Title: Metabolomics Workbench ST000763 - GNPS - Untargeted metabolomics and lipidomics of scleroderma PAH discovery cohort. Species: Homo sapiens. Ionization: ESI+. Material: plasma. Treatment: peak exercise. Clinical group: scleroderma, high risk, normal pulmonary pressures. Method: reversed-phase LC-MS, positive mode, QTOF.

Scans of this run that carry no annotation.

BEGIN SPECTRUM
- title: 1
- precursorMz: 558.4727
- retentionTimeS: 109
#peak_mz	relative abundance
127.1105	73
189.1643	74
207.1732	83
225.1846	62
245.2249	145
263.2364	200
281.2463	999
299.2555	234
317.2681	570
417.3031	101
505.4207	239
523.4369	556
541.2594	44
541.4437	388
END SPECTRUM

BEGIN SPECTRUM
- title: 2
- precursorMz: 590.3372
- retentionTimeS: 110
#peak_mz	relative abundance
100.1131	60
165.0315	25
183.0402	68
229.0015	230
379.1035	63
435.1684	999
491.2288	318
590.3342	696
END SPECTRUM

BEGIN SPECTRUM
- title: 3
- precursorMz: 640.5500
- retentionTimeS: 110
#peak_mz	relative abundance
83.0884	13
100.1118	203
127.1103	11
281.2466	27
299.2513	14
317.2642	15
505.4174	10
523.4332	10
577.4803	31
580.3916	37
591.4492	12
595.4858	8
640.5486	999
END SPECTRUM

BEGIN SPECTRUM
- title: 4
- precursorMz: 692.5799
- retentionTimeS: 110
#peak_mz	relative abundance
83.0878	8
100.1122	119
184.0742	12
552.3198	37
552.8204	18
557.4531	19
575.4783	24
593.4864	8
632.4221	44
632.4537	6
634.3958	11
634.4163	10
674.4213	13
692.5807	999
END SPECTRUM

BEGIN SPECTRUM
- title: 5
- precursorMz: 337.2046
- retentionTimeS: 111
#peak_mz	relative abundance
84.0822	41
89.0614	74
100.1115	41
133.0864	44
151.0962	378
152.0997	164
170.9947	72
185.0116	41
236.1419	71
238.1582	48
254.1436	36
279.0912	47
319.1950	999
320.2880	301
END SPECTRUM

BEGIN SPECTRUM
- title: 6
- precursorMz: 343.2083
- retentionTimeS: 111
#peak_mz	relative abundance
100.1122	126
111.0107	156
139.0018	672
157.0138	424
163.0782	55
213.0717	121
226.1800	48
256.1577	142
269.1378	328
283.2061	68
302.0823	56
326.1699	102
326.3134	131
343.2078	999
END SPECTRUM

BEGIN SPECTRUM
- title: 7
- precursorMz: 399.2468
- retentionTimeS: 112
#peak_mz	relative abundance
59.0624	24
100.1123	59
101.0956	29
101.1185	16
199.0767	156
298.1482	22
299.1595	243
319.2986	23
336.3259	116
338.9707	93
343.1460	32
381.3131	49
382.3700	25
399.2514	999
END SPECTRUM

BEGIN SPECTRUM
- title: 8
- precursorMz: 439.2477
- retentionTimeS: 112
#peak_mz	relative abundance
135.0801	20
319.1944	999
320.1995	21
379.2146	183
439.2485	218
END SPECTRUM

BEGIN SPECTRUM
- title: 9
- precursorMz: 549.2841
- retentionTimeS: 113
#peak_mz	relative abundance
59.0624	88
100.1113	19
119.0839	32
133.0632	14
184.0718	34
263.1270	12
264.1338	10
398.2088	18
435.1645	34
437.1945	71
489.3286	16
531.3574	16
532.2764	169
549.2845	999
END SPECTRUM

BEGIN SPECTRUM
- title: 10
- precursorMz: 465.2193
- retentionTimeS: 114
#peak_mz	relative abundance
119.0866	87
197.0696	87
213.0493	160
220.1228	305
223.1468	137
235.1468	999
237.1628	267
259.0122	300
281.1128	86
331.1463	463
430.3367	105
448.2311	123
448.3467	296
465.2213	315
END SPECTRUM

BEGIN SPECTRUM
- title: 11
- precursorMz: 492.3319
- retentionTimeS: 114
#peak_mz	relative abundance
165.0292	77
183.0407	125
229.0021	369
230.0043	100
363.1718	147
380.1112	86
419.2339	102
433.1576	93
433.2703	139
435.1665	217
436.1725	999
475.1955	128
475.2930	222
475.3774	78
END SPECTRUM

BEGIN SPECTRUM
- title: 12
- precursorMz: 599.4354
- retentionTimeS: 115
#peak_mz	relative abundance
59.0632	65
163.1113	22
179.1058	29
184.0749	24
219.1736	143
319.1948	717
364.1842	30
470.2252	99
510.3389	22
511.3486	24
512.3625	68
526.2896	105
539.3472	39
599.4348	999
END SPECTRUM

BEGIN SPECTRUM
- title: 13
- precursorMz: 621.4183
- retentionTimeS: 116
#peak_mz	relative abundance
100.1139	243
101.1138	102
184.0717	277
213.0485	172
259.0124	257
260.0184	70
410.1223	69
465.1785	547
466.1796	999
521.2352	82
522.2406	358
522.3552	642
522.4175	66
561.3855	122
END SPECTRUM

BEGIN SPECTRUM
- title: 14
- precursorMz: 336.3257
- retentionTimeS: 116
#peak_mz	relative abundance
69.0719	54
81.0737	44
89.0595	126
100.1135	58
133.0859	60
133.0997	56
142.1240	62
149.1372	60
151.0961	252
169.1585	109
205.1947	84
301.2724	51
301.2927	127
319.2909	999
END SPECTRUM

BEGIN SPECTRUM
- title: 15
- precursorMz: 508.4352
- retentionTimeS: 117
#peak_mz	relative abundance
83.0870	32
100.1122	310
322.0286	16
367.2860	57
378.1000	16
379.1025	38
391.3280	17
434.1610	22
435.1613	110
448.2952	15
491.2191	30
491.2372	39
491.3806	16
508.4337	999
END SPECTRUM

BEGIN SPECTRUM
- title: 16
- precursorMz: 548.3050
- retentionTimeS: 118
#peak_mz	relative abundance
104.1074	25
119.0853	315
133.0639	71
184.0719	82
263.1258	104
307.1169	35
397.1991	100
411.1785	52
447.1924	23
489.2347	57
503.2531	37
530.3544	44
531.2725	999
548.3075	589
END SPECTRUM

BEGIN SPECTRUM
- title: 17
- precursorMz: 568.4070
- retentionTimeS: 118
#peak_mz	relative abundance
104.1073	22
184.0728	112
492.3450	74
510.3546	999
568.4069	131
END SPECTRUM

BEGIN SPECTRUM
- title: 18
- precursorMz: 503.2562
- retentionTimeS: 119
#peak_mz	relative abundance
171.1143	45
175.0145	38
227.0457	55
228.9999	53
231.0732	31
257.0588	35
283.0941	27
283.1115	38
313.1193	393
369.1856	53
391.1476	29
435.1644	35
447.1914	592
503.2535	999
END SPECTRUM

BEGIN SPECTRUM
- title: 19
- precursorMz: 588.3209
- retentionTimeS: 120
#peak_mz	relative abundance
83.0857	14
100.1124	218
244.9974	10
321.0291	9
377.0907	57
433.1533	366
489.2119	16
532.2573	31
588.3203	999
END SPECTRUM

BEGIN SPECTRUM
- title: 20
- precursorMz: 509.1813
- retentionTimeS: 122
#peak_mz	relative abundance
104.1050	36
159.0788	41
215.1439	33
223.0526	149
323.0270	47
324.0266	34
335.1771	41
379.1016	66
380.1017	97
397.0587	42
436.1606	101
453.1188	296
492.2241	171
509.1838	999
END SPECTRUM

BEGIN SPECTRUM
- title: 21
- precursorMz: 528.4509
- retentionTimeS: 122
#peak_mz	relative abundance
89.0610	182
133.0850	226
134.0895	125
177.1129	145
178.1142	106
221.1331	57
327.1994	350
328.2016	722
329.2065	999
398.0634	56
454.1190	54
469.2688	103
511.1931	312
511.4093	422
END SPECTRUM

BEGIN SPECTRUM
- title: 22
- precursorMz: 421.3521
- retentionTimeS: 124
#peak_mz	relative abundance
89.0631	257
133.0891	200
185.0849	253
195.1166	277
214.9601	254
239.1467	999
256.9922	357
257.0115	199
274.1012	369
326.0313	246
330.1693	540
338.1509	228
338.1924	319
404.2399	224
END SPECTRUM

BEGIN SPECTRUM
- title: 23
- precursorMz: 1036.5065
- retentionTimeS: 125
#peak_mz	relative abundance
119.0853	36
307.1187	23
397.1995	58
411.1812	38
531.2728	999
548.2988	464
1036.5098	358
END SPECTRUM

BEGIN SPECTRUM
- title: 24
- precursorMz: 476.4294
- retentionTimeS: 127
#peak_mz	relative abundance
83.0865	17
100.1123	221
195.1200	15
295.1937	129
296.1970	247
355.2229	24
355.2461	16
356.2211	103
377.3167	17
416.2746	33
441.3717	8
459.2875	10
474.9242	10
476.4300	999
END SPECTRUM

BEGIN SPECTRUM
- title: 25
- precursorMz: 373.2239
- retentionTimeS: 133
#peak_mz	relative abundance
246.2222	43
264.2385	95
283.2511	58
284.2659	74
290.1216	82
295.1954	999
315.1558	49
338.2713	158
338.3187	82
355.2125	143
355.2460	58
356.1105	156
356.3011	123
373.2211	80
END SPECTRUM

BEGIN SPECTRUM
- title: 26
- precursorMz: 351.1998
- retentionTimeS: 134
#peak_mz	relative abundance
89.0606	296
90.0634	64
127.0837	36
133.0858	85
134.0899	30
151.0961	999
152.1002	498
197.1257	28
208.1047	45
308.1566	70
309.1832	29
310.1689	426
334.3046	602
351.1994	366
END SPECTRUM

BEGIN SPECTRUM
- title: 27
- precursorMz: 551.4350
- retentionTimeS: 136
#peak_mz	relative abundance
59.0624	46
100.1109	24
119.0852	107
120.0895	43
133.0628	32
237.1589	32
238.1666	36
295.1927	732
309.1377	26
431.1401	40
533.2807	28
533.4446	46
534.2849	429
551.4375	999
END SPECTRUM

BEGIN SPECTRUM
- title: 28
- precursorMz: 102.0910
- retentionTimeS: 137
#peak_mz	relative abundance
58.0685	123
60.0475	999
60.0836	185
74.0991	74
102.0927	547
END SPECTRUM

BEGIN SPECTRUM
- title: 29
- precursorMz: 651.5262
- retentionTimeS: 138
#peak_mz	relative abundance
59.0624	109
100.1107	14
184.0720	252
185.0731	58
500.3200	7
552.3589	18
593.4726	30
606.3150	8
607.4015	16
616.4897	17
634.3782	15
651.5291	999
END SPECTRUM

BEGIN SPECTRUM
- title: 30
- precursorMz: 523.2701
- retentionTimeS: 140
#peak_mz	relative abundance
59.0633	99
184.0699	56
235.1466	22
321.2082	30
403.2126	971
419.3234	28
463.2196	232
463.2901	46
469.4035	59
479.2276	32
487.4211	37
505.4225	105
523.2732	999
END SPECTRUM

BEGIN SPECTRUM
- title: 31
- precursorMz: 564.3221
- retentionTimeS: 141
#peak_mz	relative abundance
100.1131	44
220.1261	52
223.1475	54
225.0669	25
235.1476	388
237.1642	61
282.1627	24
313.1387	30
331.1451	575
465.2205	102
523.1992	26
529.4243	60
547.4315	55
564.3217	999
END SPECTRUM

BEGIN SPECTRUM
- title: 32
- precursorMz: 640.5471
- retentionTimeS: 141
#peak_mz	relative abundance
100.1126	34
279.2297	67
297.2400	21
391.3512	21
435.3401	20
489.1789	26
525.3764	22
546.3572	14
559.4676	47
577.4790	167
595.4946	58
623.2474	18
623.2914	36
640.5463	999
END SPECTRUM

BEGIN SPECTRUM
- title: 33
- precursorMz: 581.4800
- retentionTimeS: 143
#peak_mz	relative abundance
59.0648	46
341.3083	93
369.3587	75
370.3561	202
464.3127	29
482.3229	171
521.2702	66
521.3276	27
523.3561	33
524.3691	33
546.3379	28
547.3568	42
563.4813	34
581.4744	999
END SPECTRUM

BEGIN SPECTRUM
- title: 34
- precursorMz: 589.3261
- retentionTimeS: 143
#peak_mz	relative abundance
59.0628	137
306.2368	7
469.3282	10
546.3506	8
572.4938	7
587.5560	8
589.3268	999
END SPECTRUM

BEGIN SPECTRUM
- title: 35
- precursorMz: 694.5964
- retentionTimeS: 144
#peak_mz	relative abundance
83.0873	8
100.1125	117
279.2327	11
297.2435	6
315.2566	10
506.3516	7
559.4747	9
577.4814	10
579.5341	134
595.5078	6
633.4403	11
634.4417	87
636.4229	6
694.5977	999
END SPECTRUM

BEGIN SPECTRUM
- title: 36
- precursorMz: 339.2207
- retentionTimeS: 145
#peak_mz	relative abundance
98.9758	63
100.1109	49
101.1156	43
127.0889	31
139.0036	29
142.0872	22
158.9984	79
185.0083	21
212.1002	27
219.0176	36
239.1457	21
240.1645	38
256.1308	39
321.2098	999
END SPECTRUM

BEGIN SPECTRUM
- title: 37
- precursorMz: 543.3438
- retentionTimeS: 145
#peak_mz	relative abundance
104.1086	54
162.9438	13
323.2331	14
329.2058	20
341.3066	37
459.2113	33
483.2008	16
484.2519	28
490.4365	15
506.2898	32
506.3588	120
513.8088	59
526.4344	14
543.3430	999
END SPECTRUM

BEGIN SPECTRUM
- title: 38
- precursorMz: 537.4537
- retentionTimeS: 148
#peak_mz	relative abundance
59.0608	357
224.1731	182
277.2142	551
295.2283	815
321.2015	291
348.3014	190
368.2937	156
403.2109	428
477.3289	399
479.2021	245
502.3947	228
519.4217	185
520.4016	999
520.4239	139
END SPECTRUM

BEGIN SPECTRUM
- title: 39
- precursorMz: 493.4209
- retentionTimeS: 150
#peak_mz	relative abundance
59.0633	83
279.0950	31
308.1179	32
322.0531	33
363.1686	35
364.1781	156
377.0856	30
410.2190	74
420.2422	112
433.1535	109
433.2422	29
433.3759	71
476.2977	178
493.4163	999
END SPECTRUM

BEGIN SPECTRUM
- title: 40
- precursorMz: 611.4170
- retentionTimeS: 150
#peak_mz	relative abundance
171.1042	8
219.1774	8
279.2359	34
280.2319	12
297.2419	20
465.2219	10
507.1998	14
524.3708	198
540.4500	11
558.4572	67
576.4675	129
593.4874	11
594.4861	110
611.4145	999
END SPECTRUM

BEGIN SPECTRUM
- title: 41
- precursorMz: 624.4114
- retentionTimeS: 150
#peak_mz	relative abundance
59.0632	150
88.1141	22
100.1142	15
184.0687	49
524.3752	36
525.3647	89
525.3845	18
562.3060	37
562.3287	25
589.4332	25
589.4681	31
589.4905	54
607.4950	29
624.4093	999
END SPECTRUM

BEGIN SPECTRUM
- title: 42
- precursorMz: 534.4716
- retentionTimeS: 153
#peak_mz	relative abundance
83.0877	9
100.1131	134
119.0856	27
120.0888	25
121.0969	6
239.1497	23
400.2239	6
433.1584	10
435.3658	17
532.7566	12
534.4711	999
END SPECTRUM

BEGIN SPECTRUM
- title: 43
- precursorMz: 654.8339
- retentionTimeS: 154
#peak_mz	relative abundance
337.0232	48
393.0858	42
469.1167	28
525.1788	144
526.1806	28
581.2415	511
582.2446	138
637.3030	999
638.3080	458
654.8312	24
END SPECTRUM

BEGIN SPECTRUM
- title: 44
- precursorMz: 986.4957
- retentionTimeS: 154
#peak_mz	relative abundance
581.2446	118
637.3054	999
654.3316	233
659.2682	48
659.2969	24
660.2993	41
682.3621	931
986.4874	449
END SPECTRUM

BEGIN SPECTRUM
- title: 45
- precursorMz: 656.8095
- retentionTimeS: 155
#peak_mz	relative abundance
525.1819	66
526.1821	49
527.1878	94
581.2424	271
582.2450	89
583.2488	390
584.2559	30
637.3048	895
638.3145	51
639.3121	999
640.3121	92
648.2963	32
654.3282	142
656.8118	263
END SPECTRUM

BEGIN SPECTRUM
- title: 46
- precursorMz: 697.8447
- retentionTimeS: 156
#peak_mz	relative abundance
100.1128	34
525.1782	84
581.2390	327
582.2437	79
637.3046	999
638.3091	309
659.2849	603
660.2849	30
697.8467	98
END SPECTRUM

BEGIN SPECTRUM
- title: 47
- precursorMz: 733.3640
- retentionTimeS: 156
#peak_mz	relative abundance
59.0627	98
97.0766	999
133.0873	107
184.0687	157
613.4649	172
629.2889	116
659.2867	416
660.2949	119
673.2656	240
673.3994	180
692.4215	305
END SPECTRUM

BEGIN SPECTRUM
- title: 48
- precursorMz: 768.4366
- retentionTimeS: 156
#peak_mz	relative abundance
86.0993	12
115.0863	22
132.1148	46
132.1384	485
184.0738	16
531.2979	13
613.2772	11
637.3098	11
660.2964	15
662.2984	15
669.3251	181
708.4009	35
768.4369	999
END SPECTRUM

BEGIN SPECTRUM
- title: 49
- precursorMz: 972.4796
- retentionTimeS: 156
#peak_mz	relative abundance
581.2416	152
637.3042	999
638.3043	34
654.3310	346
972.4799	270
END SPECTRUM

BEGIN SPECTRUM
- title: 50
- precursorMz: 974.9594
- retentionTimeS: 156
#peak_mz	relative abundance
581.2455	126
637.3041	999
638.3102	98
639.3142	91
640.3099	34
654.3322	171
655.3345	26
659.2883	656
974.9579	788
END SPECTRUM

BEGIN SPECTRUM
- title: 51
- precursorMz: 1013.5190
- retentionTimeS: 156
#peak_mz	relative abundance
100.1136	28
581.2407	132
637.3057	924
638.3080	27
654.3318	265
736.4102	999
737.4119	26
974.9302	56
1013.5203	457
END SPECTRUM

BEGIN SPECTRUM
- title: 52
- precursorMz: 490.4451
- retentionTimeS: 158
#peak_mz	relative abundance
83.0879	20
100.1126	254
195.1196	10
309.2125	47
310.2125	115
369.2311	19
370.2368	64
370.2793	10
391.3365	15
430.2623	17
455.3323	8
473.3600	9
488.8820	11
490.4457	999
END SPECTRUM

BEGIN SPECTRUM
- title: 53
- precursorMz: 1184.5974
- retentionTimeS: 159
#peak_mz	relative abundance
119.0850	26
397.2004	50
411.1801	27
531.2738	999
548.2994	82
637.3025	147
654.3329	54
1184.5969	544
END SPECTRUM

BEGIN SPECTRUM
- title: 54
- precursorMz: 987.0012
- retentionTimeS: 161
#peak_mz	relative abundance
637.3094	161
638.3120	54
654.3257	54
659.2595	54
659.2988	943
682.3652	388
683.3666	111
683.3925	111
926.6377	194
926.8914	430
986.9875	999
END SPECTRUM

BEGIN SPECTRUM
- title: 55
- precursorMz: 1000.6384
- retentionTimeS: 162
#peak_mz	relative abundance
151.0961	316
347.3187	316
364.2367	27
364.3437	999
531.2695	53
632.3975	51
654.3368	37
736.3788	29
800.3938	24
1000.6288	357
END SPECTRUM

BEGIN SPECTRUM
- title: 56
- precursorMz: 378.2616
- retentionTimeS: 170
#peak_mz	relative abundance
100.1136	103
201.0464	90
255.9791	23
256.9646	122
257.9661	98
279.0939	999
295.1767	39
295.2122	34
361.3021	25
378.2643	86
END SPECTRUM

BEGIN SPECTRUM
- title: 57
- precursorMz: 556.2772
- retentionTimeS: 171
#peak_mz	relative abundance
107.0496	22
159.0794	180
175.0174	47
231.0776	47
253.1254	21
371.2291	50
483.1944	104
539.2561	999
556.2781	105
END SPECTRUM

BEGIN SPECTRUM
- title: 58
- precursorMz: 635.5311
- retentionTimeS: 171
#peak_mz	relative abundance
59.0627	125
337.2001	49
353.1931	17
353.2056	25
355.2166	452
373.2322	54
494.4024	13
513.3442	27
515.3246	27
532.2626	20
536.2982	21
553.2267	21
553.2607	56
635.5330	999
END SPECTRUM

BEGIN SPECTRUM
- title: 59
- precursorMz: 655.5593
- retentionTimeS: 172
#peak_mz	relative abundance
59.0625	84
526.1807	62
581.2391	45
582.2460	280
638.3066	999
655.5613	851
END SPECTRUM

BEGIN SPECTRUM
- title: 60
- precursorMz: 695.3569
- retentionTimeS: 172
#peak_mz	relative abundance
59.0629	73
100.1129	15
355.2182	17
580.5372	89
635.1513	5
635.4073	24
635.4557	122
657.4410	8
695.3565	999
END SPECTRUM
